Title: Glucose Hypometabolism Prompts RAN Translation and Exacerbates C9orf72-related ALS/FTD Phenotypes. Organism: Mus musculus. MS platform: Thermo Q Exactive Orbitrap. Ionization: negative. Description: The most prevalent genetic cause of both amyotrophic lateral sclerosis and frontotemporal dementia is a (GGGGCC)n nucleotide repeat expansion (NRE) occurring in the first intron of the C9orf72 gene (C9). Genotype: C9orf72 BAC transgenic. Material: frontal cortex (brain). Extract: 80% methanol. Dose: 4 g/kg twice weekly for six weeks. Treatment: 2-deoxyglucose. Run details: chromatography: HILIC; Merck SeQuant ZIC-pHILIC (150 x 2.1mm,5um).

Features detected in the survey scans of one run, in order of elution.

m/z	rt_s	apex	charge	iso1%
727.133	854	3.0e4	-	-
461.027	855	2.6e5	-	-
443.016	855	2.5e5	1	20
629.155	855	1.1e5	1	29
403.008	855	5.8e4	-	-
75.773	855	5.7e4	-	-
381.061	855	4.7e4	-	-
495.110	855	4.4e4	-	-
443.098	855	4.2e4	-	-
475.086	855	3.7e4	-	-
485.034	855	3.6e4	-	-
341.039	855	2.7e4	-	-
651.138	855	2.6e4	-	-
519.017	855	2.1e4	-	-
563.112	855	2.0e4	-	-
312.007	855	2.0e4	-	-
479.037	857	3.3e4	-	-
173.045	857	3.1e4	-	-
407.068	857	2.8e4	-	-
429.050	857	2.7e4	-	-
138.031	857	2.6e4	-	-
521.019	857	2.1e4	-	-
303.101	858	1.1e5	-	-
125.900	858	6.1e4	-	-
302.945	858	5.4e4	-	-
169.062	858	3.0e4	-	-
120.994	858	2.6e4	-	-
657.095	858	2.6e4	-	-
705.151	858	2.4e4	-	-
132.868	858	2.4e4	-	-
119.001	858	2.3e4	-	-
123.045	858	2.0e4	-	-
332.030	859	1.4e5	2	23
665.068	859	1.3e5	1	22
303.069	859	1.1e5	-	-
125.024	859	9.1e4	-	-
121.039	859	5.1e4	-	-
87.020	859	5.0e4	-	-
610.183	859	4.5e4	-	-
195.992	859	4.5e4	-	-
347.047	859	4.4e4	-	-
119.039	859	3.9e4	-	-
181.062	859	2.6e4	-	-
127.897	859	2.5e4	-	-
285.089	859	2.4e4	-	-
261.007	859	2.1e4	-	-
116.043	859	2.1e4	-	-
112.986	860	2.5e5	-	-
270.101	860	1.9e5	-	-
175.998	860	6.8e4	-	-
303.218	860	3.6e4	-	-
400.066	860	3.5e4	-	-
165.055	860	2.1e4	-	-
374.986	862	4.0e4	-	-
329.028	862	2.9e4	-	-
163.004	862	2.1e4	-	-
163.051	862	2.0e4	-	-
159.114	863	1.1e5	-	-
243.062	863	2.3e4	-	-
294.029	863	2.0e4	-	-
125.900	864	4.7e4	-	-
555.025	864	2.8e4	-	-
122.025	867	2.0e5	-	-
593.158	867	7.8e4	1	22
387.045	867	3.3e4	-	-
140.072	867	2.2e4	-	-
252.924	868	2.3e5	-	-
330.901	868	8.5e4	1	18
253.924	868	2.4e4	-	-
235.953	868	2.2e4	-	-
408.879	868	2.2e4	-	-
271.057	869	3.3e5	1	11
229.046	871	2.1e5	1	8
262.953	871	1.8e5	-	-
168.981	871	1.1e5	-	-
348.912	871	4.7e4	-	-
471.065	872	2.2e5	1	14
288.949	872	2.2e5	-	-
210.972	872	1.4e5	-	-
366.926	872	8.6e4	-	-
351.057	872	7.5e4	-	-
340.931	872	5.3e4	-	-
287.953	872	5.2e4	-	-
457.050	872	4.6e4	-	-
132.995	872	3.4e4	-	-
444.903	872	3.1e4	-	-
270.938	872	2.9e4	-	-
365.930	872	2.7e4	-	-
289.949	872	2.6e4	-	-
272.883	873	1.1e5	-	-
306.005	873	5.4e4	-	-
350.860	873	3.4e4	-	-
254.991	873	3.0e4	-	-
244.952	875	2.0e5	-	-
209.976	875	3.6e4	-	-
139.040	875	2.7e4	-	-
138.987	875	2.3e4	-	-
387.035	876	1.6e5	1	13
322.929	876	1.3e5	-	-
226.942	876	3.4e4	-	-
463.998	876	2.9e4	-	-
345.024	876	2.5e4	-	-
241.002	876	2.4e4	-	-
604.069	877	2.6e5	1	19
122.025	877	1.8e5	-	-
404.043	877	7.4e4	-	-
176.926	877	4.1e4	-	-
272.992	877	3.3e4	-	-
626.051	877	2.7e4	-	-
366.026	877	2.3e4	-	-
264.942	879	2.9e5	-	-
254.911	879	1.0e5	-	-
178.963	879	4.7e4	-	-
97.959	879	4.3e4	-	-
272.914	879	4.2e4	-	-
408.868	879	4.1e4	-	-
218.944	879	3.6e4	-	-
150.019	879	3.2e4	-	-
238.901	879	2.0e4	-	-
98.956	880	3.1e5	-	-
272.922	880	2.4e5	-	-
271.925	880	2.4e5	1	20
330.892	880	2.2e5	1	19
194.937	880	2.0e5	-	-
426.879	880	1.1e5	1	21
216.909	880	8.2e4	-	-
288.987	880	7.2e4	-	-
158.009	880	7.1e4	-	-
196.923	880	6.4e4	-	-
175.937	880	4.8e4	-	-
125.900	880	4.8e4	-	-
216.919	880	4.5e4	-	-
254.904	880	3.7e4	-	-
535.084	880	3.3e4	-	-
386.986	880	2.7e4	-	-
286.971	880	2.7e4	-	-
312.881	880	2.3e4	-	-
204.999	880	2.2e4	-	-
187.025	881	1.3e5	-	-
253.914	881	1.0e5	-	-
167.504	881	6.6e4	-	-
357.998	881	6.2e4	-	-
200.944	881	3.3e4	-	-
96.963	883	2.4e4	-	-
122.025	884	1.8e5	-	-
275.017	884	6.6e4	-	-
344.029	884	4.2e4	-	-
99.045	884	2.8e4	-	-
194.906	885	2.1e5	-	-
127.003	887	6.4e4	-	-
195.906	887	4.1e4	-	-
298.023	887	3.2e4	-	-
231.949	887	2.2e4	-	-
229.954	888	4.9e4	-	-
204.938	888	2.4e4	-	-
313.890	888	2.2e4	-	-
274.964	888	2.0e4	-	-
246.062	889	2.5e5	1	9
234.913	889	1.6e5	-	-
228.051	889	5.7e4	-	-
202.943	889	5.4e4	-	-
192.033	889	3.4e4	-	-
253.924	889	3.4e4	-	-
247.953	889	2.9e4	-	-
408.879	889	2.8e4	-	-
119.030	889	2.7e4	-	-
335.902	889	2.2e4	-	-
330.901	891	1.4e5	1	14
274.057	891	2.5e4	-	-
175.946	891	2.4e4	-	-
254.884	891	2.0e4	-	-
293.045	892	2.9e5	1	10
122.025	892	2.0e5	-	-
312.891	892	1.2e5	-	-
348.912	892	6.1e4	-	-
139.007	892	4.6e4	-	-
270.934	892	2.3e4	-	-
687.106	893	3.2e4	-	-
426.890	893	2.3e4	-	-
468.890	893	2.0e4	-	-
307.080	894	8.8e4	-	-
390.913	894	7.3e4	1	18
390.869	894	2.7e4	-	-
254.921	894	2.5e4	-	-
79.957	894	2.1e4	-	-
336.898	896	7.4e4	-	-
328.044	896	4.0e4	-	-
139.970	897	5.8e4	-	-
125.900	897	4.1e4	-	-
414.875	897	2.1e4	-	-
254.981	898	1.1e5	-	-
200.986	898	5.4e4	-	-
308.072	898	3.5e4	-	-
138.966	898	3.3e4	-	-
203.056	898	3.0e4	-	-
127.003	900	7.3e4	-	-
310.902	900	4.5e4	-	-
219.051	900	4.0e4	-	-
119.039	900	3.3e4	-	-
137.003	901	1.4e5	-	-
